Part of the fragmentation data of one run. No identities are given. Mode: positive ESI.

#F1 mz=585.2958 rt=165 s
strong (>30%): 127.0890 155.0823 227.0990 229.1574 303.1616 323.2065 344.1895 351.2005 365.1953 431.2145 578.0866 583.3041 585.2896
medium (5-30%): 97.0309 98.0616 110.0698 140.0772 169.0962 171.1185 173.0951 187.1082 239.1095 244.1321 348.1691 352.2202 354.6697 358.1827 371.2223 393.2447 412.2247 442.2605 471.2320 528.2796 561.5404 575.7949 582.2942

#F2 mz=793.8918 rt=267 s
strong (>30%): 229.1542 279.1308 682.3524
medium (5-30%): 86.0429 116.0747 120.0810 190.0574 201.1223 202.1204 213.1575 233.1300 245.2359 246.0803 258.1079 280.1311 281.1411 288.1472 312.2006 316.1529 350.1711 355.2016 373.6776 374.1927 397.2086 418.1710 458.2325 486.2382 499.2893 518.2281 568.2403 572.2670 583.2761 638.2847 645.2899 688.3683 704.3519

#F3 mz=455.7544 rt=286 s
strong (>30%): 229.1542 231.1097 259.1065 373.1492
medium (5-30%): 80.9519 115.0880 120.0803 125.1039 158.1059 169.1339 170.1375 184.1677 185.1050 197.1327 203.1120 209.0736 213.0865 230.1605 231.1455 282.1830 288.1388 295.0618 299.1701 313.1907 316.1292 317.1216 318.1246 319.3099 337.1026 345.0434 345.1516 357.1914 374.1544 422.2336 424.2549 454.1111

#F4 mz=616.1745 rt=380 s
strong (>30%): 557.1622 616.1726
medium (5-30%): 120.0749 121.0855 135.0020 136.0759 152.0020 157.0652 169.0987 185.1590 189.0146 203.0511 209.2244 210.0533 227.1918 264.2629 297.0454 304.8771 337.1280 337.2658 338.2860 345.2057 345.8265 415.2530 420.8742 423.1938 435.1777 440.1057 457.2298 493.3059 499.9421 553.1069 555.1650 558.1650 602.5043 614.1747

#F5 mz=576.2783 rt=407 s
strong (>30%): 459.2455 518.3200
medium (5-30%): 58.0346 91.0499 104.1093 109.1022 117.0619 146.9809 147.0146 164.9293 169.0910 169.9736 190.0382 195.1670 253.0929 253.1498 254.1566 256.9531 260.9934 262.0543 287.0144 312.9937 313.2646 358.1374 365.1308 389.2929 397.9180 421.2334 429.1116 460.2465 461.2674 463.2218 478.3218 485.2201 519.3228 519.6907

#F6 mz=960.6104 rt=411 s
strong (>30%): 480.3087
medium (5-30%): 198.1074 203.1389 308.2893 339.2895 340.2939 371.3636 400.4078 419.2547 438.2945 462.2973 480.4758 481.3121 482.3151 484.2800 506.2913 518.3233 522.3496 524.2672 525.2748
weak (<5%): 120.0814 187.9338 216.0609 439.2802 444.2857 463.2930 464.7200 479.7919 482.2851 502.2888 519.3187 525.3111 635.1740 726.3248 769.6567 830.4792

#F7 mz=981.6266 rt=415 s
strong (>30%): 544.3354
medium (5-30%): 104.1074 105.1162 160.0993 229.1467 270.8346 334.1346 373.0016 453.3745 461.2132 463.3203 480.3007 482.3536 483.3609 485.3384 488.8614 502.3118 504.3429 507.8810 515.2321 522.3540 523.3558 526.8254 532.2783 545.3395 546.3350 546.3816 548.3303 550.2638 579.1387 605.2062 657.3591 747.0764 866.4540 890.4570 913.0330

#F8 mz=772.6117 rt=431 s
strong (>30%): 184.0746
medium (5-30%): 54.0705 86.1000 102.0542 125.0039 146.9856 162.0546 168.0354 186.2020 194.1184 194.9944 198.0544 201.1014 212.1445 215.1343 231.1038 248.0300 303.3035 310.1866 339.2851 340.2854 401.2042 411.9825 412.9959 434.2454 477.4787 504.2988 536.6579 565.1545 571.1818 594.8876 676.3677 709.4929 731.4984 768.5823 772.6187

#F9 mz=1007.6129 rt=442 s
strong (>30%): 526.2885
medium (5-30%): 115.9375 129.1019 136.0759 163.0455 184.0726 292.1051 310.2984 332.7550 341.3075 342.3126 364.2916 462.2722 464.3111 464.3988 465.2368 465.9123 482.3220 504.3153 505.3047 524.3672 524.8876 525.3727 525.5027 526.0907 526.3945 527.2885 527.3340 546.3626 554.3652 570.2723 644.1788 677.2931 755.4012 777.2753 1007.6237

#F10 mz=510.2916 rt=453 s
strong (>30%): 124.9369 167.9804 449.2402 510.2882
medium (5-30%): 127.0144 134.0130 137.0051 142.9480 156.9657 158.9644 164.9319 168.9618 168.9798 180.9624 181.9783 185.9898 188.9791 227.0002 252.1292 307.8591 308.9378 336.3292 339.3070 354.3477 365.1422 367.3222 368.3170 392.1928 397.3194 399.1561 436.3107 449.4211 450.2454 452.8199 467.2520 496.9465

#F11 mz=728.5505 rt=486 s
strong (>30%): 184.0725 337.2744 339.2878 340.2889
medium (5-30%): 95.0904 113.0724 117.8634 121.1022 146.9824 238.1834 247.0448 263.2404 267.2901 269.0415 289.2841 294.3080 306.2847 307.3044 313.2646 332.9583 346.0263 363.2912 364.2543 446.2997 483.2122 489.8463 490.8280 509.2796 539.2860 542.4792 542.5269 585.5235 589.5527 633.4473 668.4910 669.4428

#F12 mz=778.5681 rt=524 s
strong (>30%): 184.0735
medium (5-30%): 85.0996 93.0698 125.0951 137.1006 146.9830 151.1578 185.0748 219.0770 259.1087 282.2823 305.2456 312.0522 343.2919 351.2267 361.2708 361.3122 362.2709 385.2672 387.2842 392.2365 399.2041 433.3597 457.3155 483.3219 520.3484 577.4802 597.4627 599.5095 637.5652 640.5844 721.4655 721.5577 725.5975 735.5477 774.6017

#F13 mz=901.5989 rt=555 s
strong (>30%): 756.5518 757.5590
medium (5-30%): 146.9817 184.0731 267.9962 283.9922 299.3012 305.9755 325.0013 341.3033 493.3201 496.5706 520.5709 521.3014 540.4922 551.4969 551.6129 561.5081 568.8522 573.5461 627.5450 697.4796 697.5896 698.4761 699.4740 732.5435 735.5704 758.5597 758.9472 764.5493 765.4892 770.4968 783.5771 786.5040 844.6335 898.5377

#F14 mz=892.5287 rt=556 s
strong (>30%): 756.5524
medium (5-30%): 134.0890 167.9839 184.0703 189.1186 282.2822 302.3004 305.9828 325.0117 341.3070 387.2757 447.0770 453.2771 551.5023 592.3983 628.5419 631.6476 676.0681 681.0185 697.4659 707.5422 709.5424 731.4832 735.5696 754.5530 756.6271 757.5447 758.5478 765.5654 771.4952 776.5058 821.5219 824.5616 833.6627 837.6669 856.4653

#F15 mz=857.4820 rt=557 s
strong (>30%): 184.0722 305.9800
medium (5-30%): 99.0028 104.1047 109.1042 157.1201 186.0908 189.1267 207.9984 267.9925 283.0119 305.9055 306.9821 457.2427 467.9399 496.9154 544.1857 556.3141 573.4834 578.5167 608.3251 651.5563 756.5490 756.5955 757.5582 758.5645 773.5280 782.5328 795.5884 796.5192 797.5946 801.6553 845.8170 854.7062 855.7209 857.4710

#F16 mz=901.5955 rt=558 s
strong (>30%): 184.0727 697.4800 756.5549 757.5533
medium (5-30%): 86.0945 140.0678 146.9836 285.9176 312.2979 339.2990 511.0892 573.4838 574.4891 585.2447 625.5671 626.5200 627.5223 632.9222 636.5532 652.5718 669.1288 697.1742 698.4731 734.5912 735.5373 736.5836 755.3308 758.5556 759.5325 760.5885 768.5715 775.6086 782.4832 782.5508 783.5488 868.5209

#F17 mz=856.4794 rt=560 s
strong (>30%): 184.0739 305.9805
medium (5-30%): 104.1110 140.0703 185.0755 202.0387 264.9265 284.0056 304.0005 306.9768 307.9781 324.0174 331.3030 339.2928 455.3283 462.3671 468.1341 508.1145 573.4699 671.4866 731.4624 734.5652 756.5417 757.5507 758.5496 793.6090 794.5896 796.5477 797.5418 798.6393 808.5775 816.5560 853.6855 854.6847 854.7254 856.4676

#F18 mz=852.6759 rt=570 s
strong (>30%): 184.0722
medium (5-30%): 109.0981 130.1092 146.9772 164.9933 185.0788 186.0744 239.2402 268.0073 283.9948 285.0001 289.9860 305.9784 306.9855 309.3192 350.6607 562.9268 599.4988 644.5685 646.7506 723.4908 724.4951 734.4990 754.5450 756.5417 782.5617 782.7563 783.5723 790.5482 792.5676 794.5243 794.5977 796.6270 807.9862 834.4901 852.6792

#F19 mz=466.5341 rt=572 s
strong (>30%): 466.5302
medium (5-30%): 98.9831 123.1242 135.0071 155.0020 183.0400 189.0695 216.7821 242.2857 285.2963
weak (<5%): 85.1014 131.9911 173.1503 243.2819 253.1215 280.2986 294.3044 298.6755 310.1693 340.2967 407.3036 425.1924 449.2445 463.8470 464.3438 464.9908

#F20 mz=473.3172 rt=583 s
strong (>30%): 249.0700 305.1291 361.1928
medium (5-30%): 90.9892 135.0022 147.1193 147.9561 148.0795 148.1182 173.0340 200.0795 229.1008 230.0987 242.8603 249.8335 250.0598 304.2461 305.7076 306.1344 357.1939 357.9419 361.2426 362.1963 362.2725 363.1938 417.2526 418.2545 471.3217
weak (<5%): 251.0699 291.9967 307.1377 308.2431 326.3571 364.1706 412.2047 432.1645

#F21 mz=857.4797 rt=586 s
strong (>30%): 184.0723 262.2509 264.2669 305.9825 306.9817 518.4884 519.4860 857.4714
medium (5-30%): 89.0636 147.1063 163.0635 164.9985 166.0880 189.9863 250.2518 256.2687 258.0763 283.7506 284.2665 358.1453 391.2530 457.3029 478.3397 500.4854 501.4840 519.0164 536.4947 574.4939 578.5128 680.5419 756.5536 768.1810 785.5509 790.5220 824.6366 842.5952

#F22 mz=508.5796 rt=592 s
strong (>30%): 508.5741
medium (5-30%): 90.9779 98.9871 104.0055 113.0598 163.9913 166.1008 174.0670 175.0520 184.8916 189.0093 212.1968 223.9735 253.9318 254.2740 256.2654 256.3106 268.2984 270.3163 274.0997 284.2932 285.2991 321.1208 322.1298 339.2451 365.1311 367.9322 375.4207 377.1892 402.2404 435.6636 451.3959 464.5237 490.5289 492.5607 501.0768

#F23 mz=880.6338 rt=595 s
strong (>30%): 184.0729 305.9990 538.5253 539.5225 556.5227 557.5371
medium (5-30%): 86.0964 133.0805 146.9775 161.1122 162.0623 193.1089 257.2784 265.2695 282.2760 282.3258 286.0254 287.2943 303.9827 305.9754 306.9846 318.3030 319.2996 407.6689 504.3394 518.3281 538.2345 540.5532 556.6149 637.9437 756.5549 757.5652 810.5928 820.5256 877.5729 878.7086

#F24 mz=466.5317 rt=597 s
strong (>30%): 466.5303
medium (5-30%): 86.1037 89.0578 95.0864 151.0697 161.1196 177.0934 180.9847 190.0107 205.1356 221.0202 242.2780 254.2769 260.8167 266.0824 272.1610 304.1175 313.2011 406.2286 417.3703 418.2276 446.3708 450.4245 464.2832 464.3175
weak (<5%): 295.1573

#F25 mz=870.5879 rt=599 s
strong (>30%): 870.5901
medium (5-30%): 97.1033 146.9839 184.0721 186.1260 261.1732 264.2083 285.9545 316.2128 330.0157 349.2583 393.2958 420.4137 438.9556 539.4890 542.5083 573.4501 580.8763 601.4949 669.6223 683.3286 697.4844 706.2523 742.5732 746.5166 747.5164 756.5486 757.5763 782.5941 783.5731 784.5862 785.5944 808.0112 809.5629 851.4343 868.5795

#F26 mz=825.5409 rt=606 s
strong (>30%): 146.9798 184.0724 756.5535 757.5565
medium (5-30%): 86.0965 121.1033 184.1035 185.0755 223.9707 232.1630 277.1989 286.9912 305.9811 326.2245 384.8700 410.1854 410.4713 419.2819 463.2395 484.4853 523.0139 551.4987 571.4866 573.4728 573.5164 575.4815 661.3208 697.4849 698.4907 698.5980 705.5772 710.4647 758.5444 782.5674 822.6781 823.6379

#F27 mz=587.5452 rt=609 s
strong (>30%): 587.5513
medium (5-30%): 107.9674 124.0834 133.0920 135.0046 139.0699 167.0373 167.0810 168.0382 184.8923 186.9354 193.1587 216.9212 218.0661 227.1383 232.0661 253.1311 257.2243 281.1414 283.2285 297.1454 298.3116 313.8916 336.8330 351.2082 351.3535 364.8236 369.3675 441.2961 447.3003 459.3116 467.2744 482.3393 523.3094 533.0909 540.4091

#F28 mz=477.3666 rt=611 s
strong (>30%): 102.0906 109.0629 111.0797 130.1275 140.8998 180.0984 191.0621 227.9331 228.2363 230.2921 237.2215 240.2685 241.0456 242.0405 256.2642 257.2679 270.3120 275.1674 277.0800 284.2969 313.1878 365.9639 370.0367 379.9722 383.9972 424.9839 459.7935 475.2106 475.2729 475.4056
medium (5-30%): 149.0586 193.1119 252.0603 282.8140 292.1977 326.3289

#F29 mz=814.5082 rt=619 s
strong (>30%): 146.9804 184.0732 207.9980
medium (5-30%): 162.0496 164.9422 176.0317 185.0727 208.0392 226.9584 233.0178 239.0525 329.8932 336.1873 356.0864 361.2630 365.1614 366.3590 385.1740 396.7532 411.7609 417.2425 478.8482 492.7106 551.2110 551.5107 574.4729 626.8159 630.4792 635.5758 664.9242 697.4728 751.5308 752.5146 756.5564 757.5642 758.5634

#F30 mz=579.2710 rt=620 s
strong (>30%): 164.9183
medium (5-30%): 104.9910 116.0747 142.9404 145.1359 145.9392 147.0556 147.1280 162.0471 163.1041 189.0476 191.8293 215.9926 216.9168 218.9211 226.9734 233.0239 256.2686 263.0692 282.2724 282.3091 301.8929 323.9090 332.2226 358.8867 386.2243 412.9760 441.2957 479.5185 492.5519 532.4667 533.4534 576.5062 576.6207 577.3752 577.4516

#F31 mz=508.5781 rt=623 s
strong (>30%): 142.9371 508.5769
medium (5-30%): 149.1844 193.1969 196.1007 213.1095 227.9954 239.1474 240.2592 254.2894 256.2554 257.2683 258.2737 269.2695 270.3078 283.0070 321.1309 330.1815 337.0963 338.2748 364.1776 381.3284 389.2806 394.1830 409.3193 446.3789 449.3027 451.5091 464.5143 485.7889 501.4319 503.7002 506.5568

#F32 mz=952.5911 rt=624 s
strong (>30%): 884.5989 885.6031
medium (5-30%): 98.9177 252.0848 558.1909 664.4467 711.1098 717.0647 722.5367 782.5602 783.5559 784.5801 819.4825 822.5241 855.8944 884.8119 884.9073 886.6088 887.6082 906.5958 907.1849 907.6700 909.6055
weak (<5%): 505.5089 705.5335 774.5618 844.5971 846.6782 883.7715 885.3500 885.4092 886.7880 902.7836 907.5934 908.5686

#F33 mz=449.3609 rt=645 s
strong (>30%): 61.0453 80.9501 88.1055 90.9778 102.0903 120.0052 120.0901 130.1226 135.0089 165.1003 167.0421 176.0726 183.0498 184.8790 200.1952 211.0744 216.9194 217.1566 226.9581 228.2356 229.2308 256.2621 264.1500 264.9939 270.2818 276.1832 284.2948 292.2954 314.1693 321.2024 327.1617 338.3445 391.0753 412.1841 447.2637 447.3932

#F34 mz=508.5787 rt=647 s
strong (>30%): 508.5803
medium (5-30%): 90.9779 97.1054 107.9715 125.0951 134.0247 144.0740 158.0177 162.0547 167.0141 175.0257 176.0686 179.0859 206.1308 218.9240 228.2330 239.2001 243.1083 254.2990 256.2630 264.2247 264.2667 282.2723 284.2852 307.1100 362.9919 397.1930 421.2133 426.1941 443.4740 456.9797 463.3933 464.5152 465.5097 503.1303 506.5681

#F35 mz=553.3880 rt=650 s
strong (>30%): 313.1808 550.6257 553.3896
medium (5-30%): 85.0996 147.0099 148.9347 184.8863 189.9863 198.0155 209.0465 233.0240 235.0921 236.0013 255.9283 263.1950 270.3084 296.3337 297.0357 298.3449 304.1977 305.9164 313.0363 313.1242 314.1754 315.1755 341.3318 351.1262 352.9090 388.3526 394.9420 484.2359 490.2518 494.5726 550.7512 551.6336 551.6922

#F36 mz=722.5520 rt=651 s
strong (>30%): 722.5536
medium (5-30%): 184.0746 219.0741 343.2111 535.4526 553.3744 686.8417 704.2313
weak (<5%): 87.0471 91.9683 120.9688 134.0247 157.1178 158.9596 167.0527 184.0978 190.1700 194.1158 205.0278 222.8772 298.9643 313.8845 316.1920 321.9408 359.2183 408.1025 443.8259 474.1404 503.4114 508.0338 538.9866 547.3212 584.5097 667.0228 681.4777 719.1384

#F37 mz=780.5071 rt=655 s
strong (>30%): 722.5534 723.5591
medium (5-30%): 80.9482 86.0962 104.0073 146.9818 173.1290 184.0752 186.1286 202.0551 219.1118 225.1110 226.9580 230.9857 242.8568 305.1338 318.9012 352.9642 354.8037 372.1109 375.9439 389.2988 400.7578 437.8396 478.8343 507.1234 577.5242 577.9951 578.5286 587.5496 599.5064 640.8679 708.9589 723.4862 724.4506 724.5529

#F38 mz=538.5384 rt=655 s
strong (>30%): 282.2794
medium (5-30%): 88.0774 109.0771 111.0877 134.0198 149.1309 151.0695 158.9652 161.0967 162.9946 184.8831 185.8873 206.8873 207.1305 216.9225 244.8342 281.2890 283.2769 283.3331 284.2692 285.1581 298.9876 299.0357 299.3002 317.1393 324.3593 341.1987 361.1188 375.0887 450.5297 492.5419 535.3640 536.3257 536.5649 536.6107 536.7355

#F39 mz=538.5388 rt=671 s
strong (>30%): 282.2786 536.6044
medium (5-30%): 54.0355 65.0030 80.9504 85.0283 90.9781 95.0868 98.9240 104.0138 134.0204 156.9786 163.9968 200.9526 206.9035 233.0195 240.0315 256.9092 276.0422 281.2948 283.2741 284.2871 287.8646 295.9648 299.3022 314.8614 337.0927 355.1426 472.9905 492.5443 493.5627 494.5757 521.5792 535.2099 535.3065 536.7009

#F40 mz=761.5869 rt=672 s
strong (>30%): 184.0744
medium (5-30%): 74.9284 97.1036 100.0741 126.0019 146.9812 147.9879 179.0702 185.0783 186.0751 213.9818 216.9193 220.1231 243.8966 274.7983 283.2657 290.9758 295.0011 315.0059 334.0119 335.3429 356.1847 417.0223 421.2182 447.3639 496.5713 497.1030 504.6885 552.5104 553.5060 575.4783 600.6340 601.5551 757.5454 758.5729 761.5965

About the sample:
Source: Homo sapiens
Acquired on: maXis
Study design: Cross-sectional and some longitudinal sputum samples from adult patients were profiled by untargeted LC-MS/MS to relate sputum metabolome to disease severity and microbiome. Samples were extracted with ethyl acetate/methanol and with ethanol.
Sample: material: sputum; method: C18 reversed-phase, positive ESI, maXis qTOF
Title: Cross Sectional CF Sputum Samples
